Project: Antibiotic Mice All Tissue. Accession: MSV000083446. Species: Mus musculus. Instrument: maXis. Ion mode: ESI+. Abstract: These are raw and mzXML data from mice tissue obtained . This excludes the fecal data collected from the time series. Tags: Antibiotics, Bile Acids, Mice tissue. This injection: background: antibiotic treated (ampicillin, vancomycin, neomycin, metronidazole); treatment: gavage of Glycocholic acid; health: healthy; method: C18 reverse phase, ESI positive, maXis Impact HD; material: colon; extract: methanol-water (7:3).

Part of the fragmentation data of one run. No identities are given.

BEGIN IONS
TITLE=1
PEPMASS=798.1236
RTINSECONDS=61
160.0760 100
161.0789 13
177.1012 15
622.0283 9
END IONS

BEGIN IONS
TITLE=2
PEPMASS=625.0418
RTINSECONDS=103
331.9532 2
393.9724 3
455.9857 3
475.9958 3
477.9900 5
540.0049 13
541.0104 2
558.0173 4
622.0298 100
623.0318 24
END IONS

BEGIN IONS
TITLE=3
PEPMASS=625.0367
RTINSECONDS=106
331.9571 2
393.9685 3
413.9743 2
415.9756 3
455.9835 3
475.9952 4
477.9918 5
540.0074 14
541.0102 3
558.0156 6
622.0291 100
623.0307 30
END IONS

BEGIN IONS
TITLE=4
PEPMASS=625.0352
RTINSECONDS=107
393.9713 3
413.9761 2
415.9744 2
455.9871 3
475.9931 4
477.9857 7
540.0044 12
541.0093 3
558.0159 5
622.0303 100
623.0323 27
END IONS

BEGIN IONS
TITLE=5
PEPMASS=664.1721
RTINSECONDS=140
177.0327 26
184.0944 10
231.0389 8
259.1022 7
261.1296 7
293.0986 38
294.1005 18
325.0986 12
335.0807 10
357.0829 12
359.1010 8
437.1506 100
438.1525 29
439.1519 11
491.1610 9
535.1323 17
548.1874 14
566.1967 81
567.1909 21
568.1942 8
622.0242 11
664.1766 25
END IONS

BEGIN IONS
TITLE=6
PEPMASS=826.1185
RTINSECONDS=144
146.0588 6
188.0705 100
189.0755 14
205.0973 29
206.0999 6
424.1870 3
487.9989 4
621.8813 4
622.0314 97
623.0331 15
702.6423 4
799.9188 3
END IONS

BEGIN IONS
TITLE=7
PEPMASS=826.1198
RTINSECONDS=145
188.0693 49
189.0737 7
205.0971 23
206.1049 3
622.0309 100
623.0296 17
624.0319 4
END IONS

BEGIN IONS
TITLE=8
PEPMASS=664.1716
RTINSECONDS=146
159.0575 9
177.0327 24
184.0971 7
231.0448 14
259.1091 16
261.1259 11
288.0661 8
293.0982 42
294.0960 6
306.0736 6
335.0809 10
437.1520 100
438.1554 22
439.1583 9
491.1657 8
503.1638 5
535.1263 14
548.1847 7
566.1951 80
567.1993 23
568.1987 13
664.1739 20
END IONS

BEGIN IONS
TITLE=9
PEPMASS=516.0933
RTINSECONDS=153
136.0625 100
173.0950 7
178.0948 6
186.0775 6
191.0638 8
211.1493 8
226.1179 5
228.0051 6
245.0084 6
250.0904 11
283.1064 5
286.1424 6
348.0653 12
428.0447 8
429.0431 6
444.6951 6
454.1390 7
473.2726 6
516.0980 7
END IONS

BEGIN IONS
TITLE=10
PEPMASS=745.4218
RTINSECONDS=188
86.0944 7
113.0770 4
147.1109 5
178.0489 5
183.0251 5
183.1171 6
187.1082 9
201.0880 5
206.0477 6
209.0906 5
214.0589 4
227.1030 6
248.1269 5
253.1638 11
307.1122 6
312.0629 5
345.1682 5
382.2212 6
399.2350 8
498.3048 5
684.4030 5
745.4261 100
END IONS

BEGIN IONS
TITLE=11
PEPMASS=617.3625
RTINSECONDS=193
98.0971 33
183.0639 26
201.0996 32
227.9906 35
244.9354 26
253.1694 51
268.9914 29
286.1497 32
302.0968 35
332.9491 27
349.1649 26
357.1583 29
405.1021 24
410.2292 37
421.0734 25
440.4969 31
477.9980 44
540.0042 100
556.3909 25
615.3400 29
END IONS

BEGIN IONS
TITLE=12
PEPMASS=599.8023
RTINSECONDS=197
101.0672 6
115.0825 8
134.0479 7
156.0746 6
183.1480 37
185.0903 7
211.1426 34
212.1500 7
213.0856 9
213.1447 6
247.1263 13
323.1691 6
326.1665 9
339.2356 5
341.1830 12
344.1819 100
345.1820 20
346.1879 8
428.2138 6
454.2609 8
515.2628 6
599.7948 5
END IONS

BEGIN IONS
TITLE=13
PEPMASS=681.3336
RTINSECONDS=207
136.0745 15
183.1498 20
207.1110 7
208.0612 4
211.1436 22
212.1443 5
213.1245 6
226.1499 14
247.1280 7
251.1014 21
279.0974 36
280.0995 5
326.1696 4
344.1129 4
344.1808 100
345.1814 17
515.2556 5
542.2803 4
558.2716 7
612.3184 4
622.0145 4
681.3340 9
END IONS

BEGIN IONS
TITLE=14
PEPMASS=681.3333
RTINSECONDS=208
136.0743 17
183.1469 6
184.1482 6
208.1203 5
211.1416 34
212.1574 7
213.1219 10
216.1319 6
222.1154 5
226.1561 11
244.1295 6
251.0998 13
262.0732 5
279.0969 30
344.1827 100
345.1791 14
419.2232 5
542.2731 12
558.7597 5
569.2797 5
622.0430 11
681.3364 11
END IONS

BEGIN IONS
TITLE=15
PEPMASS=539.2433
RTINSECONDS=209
187.1471 38
215.1411 34
235.0904 20
236.1064 18
249.1206 17
251.1400 24
253.1544 19
265.1546 61
269.1494 22
279.1368 51
279.1701 63
293.1493 53
295.1662 84
313.1751 91
323.1560 60
331.1872 37
341.1686 20
359.1853 29
414.2007 27
458.2266 100
488.2446 44
524.2576 22
END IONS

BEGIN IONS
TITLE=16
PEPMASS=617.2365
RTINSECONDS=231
117.0379 3
120.0849 3
145.0295 14
156.0938 3
175.1124 3
177.0552 100
178.0547 12
186.0782 3
199.1512 2
227.1032 3
244.1141 2
265.1493 5
266.1431 2
287.9538 2
314.1505 3
332.1680 2
395.1774 3
433.9846 2
441.1877 3
475.9957 5
547.7300 3
558.0068 2
END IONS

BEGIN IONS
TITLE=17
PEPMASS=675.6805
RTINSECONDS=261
86.0961 4
100.0768 3
127.0406 2
184.0756 3
252.1541 3
259.1058 2
319.2440 4
322.1833 3
337.2526 19
338.2527 3
391.2192 2
462.2696 100
463.2086 2
463.2683 21
465.2555 2
480.2780 47
481.2802 9
498.2894 31
499.2782 4
516.2969 8
530.2546 4
658.2918 2
END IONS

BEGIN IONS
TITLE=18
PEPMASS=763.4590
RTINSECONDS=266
136.0755 2
353.2309 3
375.2103 16
376.2186 3
393.0679 2
393.2242 100
394.2276 32
395.2346 4
END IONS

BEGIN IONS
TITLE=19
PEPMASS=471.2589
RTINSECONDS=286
99.0834 7
125.0993 6
131.0910 11
137.0461 100
140.0744 7
163.0612 7
165.0512 6
167.0657 5
167.0872 5
171.1160 5
175.1214 6
179.1052 5
180.0895 5
215.1498 5
217.1376 6
226.1135 5
228.0435 11
241.1304 5
263.1059 5
267.1218 6
278.9716 5
281.1806 5
END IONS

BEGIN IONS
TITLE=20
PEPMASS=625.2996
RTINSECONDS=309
233.0610 3
245.9375 2
253.1984 2
271.2061 2
308.0912 2
317.2126 4
331.9573 3
393.9737 4
394.9736 2
413.9797 3
414.9800 2
415.9706 4
455.9883 3
475.9979 4
476.9919 3
477.9882 10
540.0026 13
541.0099 5
558.0182 6
621.9067 2
622.0297 100
623.0333 32
END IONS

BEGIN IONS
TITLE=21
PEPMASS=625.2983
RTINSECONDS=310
125.9915 2
162.0215 2
179.0459 5
233.0526 3
289.9429 4
299.1996 5
308.0891 3
317.2126 3
331.9556 4
371.9734 2
393.9731 3
413.9770 2
415.9740 4
455.9871 4
475.9873 3
477.9890 5
478.9921 2
540.0071 11
541.0040 5
558.0156 7
622.0289 100
623.0308 37
END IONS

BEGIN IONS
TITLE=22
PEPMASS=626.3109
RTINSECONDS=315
130.0485 6
145.0928 5
169.1354 7
171.1138 5
199.1033 5
219.1506 5
235.0653 5
243.1254 4
303.2227 5
308.0912 7
319.2276 10
331.1827 4
397.0843 6
398.1740 5
478.9955 6
539.9975 11
541.0033 19
559.0244 7
622.0289 10
623.0349 100
623.9489 6
624.0277 27
END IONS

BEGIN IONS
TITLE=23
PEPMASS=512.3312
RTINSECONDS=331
104.1044 10
124.9994 13
138.1283 4
144.0827 5
157.1318 6
160.0961 6
174.0880 4
181.1047 4
184.0727 100
185.0833 5
192.9425 6
196.1242 5
214.0652 4
241.1198 4
258.1117 5
269.2263 4
305.9022 4
325.0711 4
329.2627 6
374.1389 6
417.8536 5
END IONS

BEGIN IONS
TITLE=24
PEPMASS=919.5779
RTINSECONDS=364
104.1084 8
184.0734 11
450.2982 4
468.3080 100
469.3124 20
470.3149 4
END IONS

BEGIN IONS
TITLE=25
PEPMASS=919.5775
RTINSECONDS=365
104.1069 12
184.0735 15
450.2910 3
468.3083 100
469.3097 25
470.3092 3
END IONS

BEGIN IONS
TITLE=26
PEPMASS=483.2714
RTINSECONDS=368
86.0914 3
95.0849 10
97.1065 4
98.9863 15
109.1029 3
121.1001 7
125.0962 4
155.0106 10
173.0225 5
181.1626 3
184.0762 14
213.0346 4
216.9603 3
219.2071 8
229.0226 3
237.2159 4
238.2245 5
311.2570 100
312.2617 26
445.1374 3
471.1801 3
480.2924 4
END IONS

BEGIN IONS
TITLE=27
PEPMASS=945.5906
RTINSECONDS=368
184.0735 100
185.0766 6
186.0807 2
476.3149 2
494.3228 84
495.3261 21
496.3289 4
516.3049 2
END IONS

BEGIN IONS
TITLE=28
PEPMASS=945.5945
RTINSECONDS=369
184.0731 96
185.0750 6
476.3178 3
494.3243 100
495.3269 26
496.2424 3
496.3313 4
END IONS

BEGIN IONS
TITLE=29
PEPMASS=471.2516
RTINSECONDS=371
104.1069 14
120.9653 5
146.0014 5
164.0082 3
184.0723 55
185.0776 5
186.0804 3
194.9959 7
280.2698 4
285.2387 3
311.2582 36
351.2457 4
413.2099 10
429.1720 5
431.1621 7
431.2193 100
432.2267 3
447.1752 17
448.1841 3
450.2921 4
468.3055 13
469.3106 3
END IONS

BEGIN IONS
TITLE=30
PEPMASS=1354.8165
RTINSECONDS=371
311.2588 4
434.2651 4
452.2774 100
453.2800 20
454.2860 4
903.5488 12
904.5405 7
END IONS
